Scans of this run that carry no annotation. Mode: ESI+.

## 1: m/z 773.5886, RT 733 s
strong (>30%): 184.075
medium (5-30%): 185.079 628.538 629.544 769.595 770.591 773.589
weak (<5%): 125.000 342.311 385.278 386.281 389.305 392.294 635.532

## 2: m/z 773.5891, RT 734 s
strong (>30%): 184.075
medium (5-30%): 185.079 385.275 628.541 629.546 769.593 770.590 773.586
weak (<5%): 125.001 186.078 341.306 630.549 635.537 771.575

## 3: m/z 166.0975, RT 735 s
strong (>30%): 124.087 166.099
medium (5-30%): 97.077 120.079 125.094 137.061 162.003
weak (<5%): 149.018

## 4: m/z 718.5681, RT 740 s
strong (>30%): 184.075 264.271 577.519 718.572
medium (5-30%): 185.078 252.270 265.274 282.279 518.493 536.507 537.505 578.523 698.556 699.560

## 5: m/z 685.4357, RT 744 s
strong (>30%): 685.435
weak (<5%): 184.071 208.133 258.290 266.287 311.260 320.961 339.288 392.361 601.473 665.476 682.488 682.545 683.535

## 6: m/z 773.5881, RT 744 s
strong (>30%): 184.075
medium (5-30%): 185.078 769.591 770.594 773.589
weak (<5%): 124.999 186.080 385.274 386.275 627.540 628.537 629.549 731.491 771.597

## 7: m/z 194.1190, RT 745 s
strong (>30%): 194.121
medium (5-30%): 120.081 135.044 136.090 152.076
weak (<5%): 124.085

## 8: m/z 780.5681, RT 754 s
strong (>30%): 184.075
medium (5-30%): 146.982 599.500 723.493 776.546 777.559 778.574 780.562
weak (<5%): 86.096 125.001 185.078 385.270 392.291 639.571

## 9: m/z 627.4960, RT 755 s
strong (>30%): 625.482 627.494
medium (5-30%): 115.086 318.221 625.557
weak (<5%): 135.119 346.247 347.307 365.308 366.305 383.330 401.341 609.486 624.472

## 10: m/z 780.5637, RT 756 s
strong (>30%): 184.076
medium (5-30%): 146.984 185.077 385.275 387.293 599.504 723.489 777.562 778.576 780.564
weak (<5%): 86.096 577.523 637.560 639.570

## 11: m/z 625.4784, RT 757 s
strong (>30%): 625.477
medium (5-30%): 383.327 623.464
weak (<5%): 115.088 149.133 219.133 234.157 247.170 287.172 316.199 318.215 347.255 365.321 383.298

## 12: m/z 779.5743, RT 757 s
strong (>30%): 184.075
medium (5-30%): 146.983 361.279 385.273 387.289 392.294 577.515 599.498 637.559 639.566 723.491 724.498 776.557 779.572

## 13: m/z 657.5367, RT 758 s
strong (>30%): 655.527 657.534
medium (5-30%): 134.029 174.063 272.174 356.274 416.288 423.368 612.479 654.490 655.448 655.672
weak (<5%): 348.260 384.286

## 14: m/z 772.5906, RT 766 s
strong (>30%): 184.076
medium (5-30%): 629.557 768.594 770.606 772.591
weak (<5%): 125.001 185.079 341.309 385.277 627.537 628.542 630.559 731.504 769.592

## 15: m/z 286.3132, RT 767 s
strong (>30%): 286.315
medium (5-30%): 244.127 263.894

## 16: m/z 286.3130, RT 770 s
strong (>30%): 286.313
medium (5-30%): 83.062 186.117 187.125 228.883 235.892 262.904

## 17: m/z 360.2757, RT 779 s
strong (>30%): 360.270
medium (5-30%): 95.090 162.036 228.021 327.292
weak (<5%): 165.044 314.226

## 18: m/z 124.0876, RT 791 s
strong (>30%): 124.087
weak (<5%): 78.037

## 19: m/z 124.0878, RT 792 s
strong (>30%): 124.041 124.087
medium (5-30%): 123.094
weak (<5%): 124.061

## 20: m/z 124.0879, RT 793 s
strong (>30%): 124.088
weak (<5%): 119.967

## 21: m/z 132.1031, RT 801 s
strong (>30%): 86.097 132.105
medium (5-30%): 85.885 87.099 90.976 111.022 112.019 115.094

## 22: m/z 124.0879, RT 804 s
strong (>30%): 124.088
weak (<5%): 82.061

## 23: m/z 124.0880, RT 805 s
strong (>30%): 124.089
weak (<5%): 84.041

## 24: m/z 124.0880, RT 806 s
strong (>30%): 124.040 124.089
weak (<5%): 123.090 123.965

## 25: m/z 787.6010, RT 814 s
strong (>30%): 184.075
medium (5-30%): 783.565 783.866 784.209 784.563 787.604
weak (<5%): 86.098 124.998 185.078 578.518 603.531 724.480 784.880 785.578

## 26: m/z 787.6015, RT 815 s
strong (>30%): 184.075
medium (5-30%): 185.077 783.570 783.874 784.565 787.607
weak (<5%): 124.999 146.984 578.522 603.539 724.494 784.195 784.216 785.571

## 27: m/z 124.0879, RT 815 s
strong (>30%): 124.087
weak (<5%): 83.990

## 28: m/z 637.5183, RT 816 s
strong (>30%): 637.517
medium (5-30%): 149.131 180.099 211.149 330.253 593.315 634.134 634.470 634.511 635.503
weak (<5%): 116.071 213.173 263.180 547.514

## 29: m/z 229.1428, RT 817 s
strong (>30%): 229.143
medium (5-30%): 121.092 186.984
weak (<5%): 129.975

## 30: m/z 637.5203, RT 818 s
strong (>30%): 330.255 637.516
medium (5-30%): 117.070 199.176 257.193 264.271 295.219 307.270 328.238 331.251 383.313 529.482 634.526 635.513

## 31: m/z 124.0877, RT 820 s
strong (>30%): 124.088
weak (<5%): 80.048

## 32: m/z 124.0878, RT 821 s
strong (>30%): 124.088
medium (5-30%): 81.969

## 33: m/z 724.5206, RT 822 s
strong (>30%): 361.278 364.263 583.509 721.602 724.526
medium (5-30%): 135.119 151.155 214.071 362.277 365.269 584.522 587.534 681.459 720.538

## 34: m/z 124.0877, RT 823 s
strong (>30%): 124.088
medium (5-30%): 123.096 124.040
weak (<5%): 123.039 123.931 123.967

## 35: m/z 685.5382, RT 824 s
strong (>30%): 683.551 685.538
medium (5-30%): 101.068 145.050 184.084 265.133 285.245 310.318 440.413 566.466 585.450 682.536 682.641 683.633

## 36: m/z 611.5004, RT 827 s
strong (>30%): 611.505
medium (5-30%): 106.115 169.125 232.220 330.275 344.266 370.237 471.370 472.379 549.450 569.492 608.433 608.511 609.497

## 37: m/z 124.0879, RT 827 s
strong (>30%): 124.087
weak (<5%): 91.960

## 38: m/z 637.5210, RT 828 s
strong (>30%): 330.258 637.515
medium (5-30%): 169.123 187.148 264.235 294.251 307.270 481.426 495.822 499.463 500.472 529.476 593.396 635.494

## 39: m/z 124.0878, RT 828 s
strong (>30%): 124.088
medium (5-30%): 123.092 124.041
weak (<5%): 123.955 123.973

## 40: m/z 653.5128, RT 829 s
strong (>30%): 653.516
medium (5-30%): 233.150 247.171 346.250 651.488
weak (<5%): 167.103 203.101 307.260 308.268 317.211 330.253 395.236 624.443 651.407

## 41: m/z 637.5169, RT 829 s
strong (>30%): 637.514
medium (5-30%): 247.130 307.280 330.260 499.446 545.499 634.494 635.498
weak (<5%): 266.837 331.282 360.248 496.340 545.462 635.409

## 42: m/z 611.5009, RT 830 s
strong (>30%): 609.495 611.497
medium (5-30%): 119.092 371.251 471.372 568.491 608.412 608.555 609.412
weak (<5%): 145.096 213.184 338.252 368.374 471.325

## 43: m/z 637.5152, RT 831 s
strong (>30%): 637.516
medium (5-30%): 117.097 247.831 273.186 292.307 313.206 330.257 331.259 519.503 520.516 635.500
weak (<5%): 282.190 379.239 530.489

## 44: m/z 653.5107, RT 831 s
strong (>30%): 653.512
medium (5-30%): 346.254 651.500
weak (<5%): 123.041 141.053 229.205 236.138 248.178 261.221 266.249 303.198 342.327 344.238 606.841

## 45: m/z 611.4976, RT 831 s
strong (>30%): 611.504
medium (5-30%): 313.162 330.252 511.409 609.489
weak (<5%): 177.131 263.167 300.233 412.114 417.375 568.412 569.497 608.475 609.425

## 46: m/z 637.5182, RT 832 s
strong (>30%): 330.254 637.517
medium (5-30%): 101.072 123.080 147.124 205.166 273.187 273.218 331.256 331.281 634.468 634.530 635.503 635.635

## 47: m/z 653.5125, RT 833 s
strong (>30%): 653.512
medium (5-30%): 346.249
weak (<5%): 95.086 123.044 194.127 233.155 247.174 248.173 259.201 275.156 289.182 348.269 615.529 651.522

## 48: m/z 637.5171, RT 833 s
strong (>30%): 637.515
medium (5-30%): 330.254 505.331 635.515
weak (<5%): 105.070 164.114 206.148 247.843 267.179 307.268 413.352 547.463 573.503 594.434

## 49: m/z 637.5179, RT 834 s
strong (>30%): 330.255 637.516
medium (5-30%): 263.272 282.198 305.242 331.259 397.317 466.812 634.464 634.540 635.493
weak (<5%): 101.090 133.089 545.502

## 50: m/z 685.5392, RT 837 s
strong (>30%): 683.554 685.538
medium (5-30%): 369.264 682.547 682.635
weak (<5%): 97.102 186.125 223.134 300.312 358.238 560.484 565.576 618.567 683.644

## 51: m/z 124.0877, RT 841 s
strong (>30%): 124.088
medium (5-30%): 123.091 124.039
weak (<5%): 123.057

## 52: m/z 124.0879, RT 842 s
strong (>30%): 124.088
medium (5-30%): 123.093 124.041
weak (<5%): 123.948

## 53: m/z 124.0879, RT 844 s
strong (>30%): 124.088
medium (5-30%): 123.094 124.039
weak (<5%): 123.117 123.968 124.119

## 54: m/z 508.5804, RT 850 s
strong (>30%): 508.584
medium (5-30%): 506.531
weak (<5%): 226.268 254.242 255.286 256.302 282.317 284.333 285.331 320.333 464.519 501.294 506.409 506.731

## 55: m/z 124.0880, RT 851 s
strong (>30%): 124.087
weak (<5%): 97.077

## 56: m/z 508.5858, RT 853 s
strong (>30%): 508.582
medium (5-30%): 506.531
weak (<5%): 83.084 97.105 212.236 254.243 254.291 256.300 271.318 284.336 464.528 505.568 506.349 506.425

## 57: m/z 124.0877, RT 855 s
strong (>30%): 124.088
medium (5-30%): 123.092 124.040
weak (<5%): 122.970 123.967

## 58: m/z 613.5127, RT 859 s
strong (>30%): 611.502 613.510
medium (5-30%): 119.084 173.133 263.164 429.352 431.400
weak (<5%): 109.103 171.140 172.993 193.165 280.267 389.291 505.441

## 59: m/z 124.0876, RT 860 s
strong (>30%): 124.087
weak (<5%): 83.057

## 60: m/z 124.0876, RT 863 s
strong (>30%): 124.087
weak (<5%): 107.058

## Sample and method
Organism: Mus musculus
Instrument: maXis
Preparation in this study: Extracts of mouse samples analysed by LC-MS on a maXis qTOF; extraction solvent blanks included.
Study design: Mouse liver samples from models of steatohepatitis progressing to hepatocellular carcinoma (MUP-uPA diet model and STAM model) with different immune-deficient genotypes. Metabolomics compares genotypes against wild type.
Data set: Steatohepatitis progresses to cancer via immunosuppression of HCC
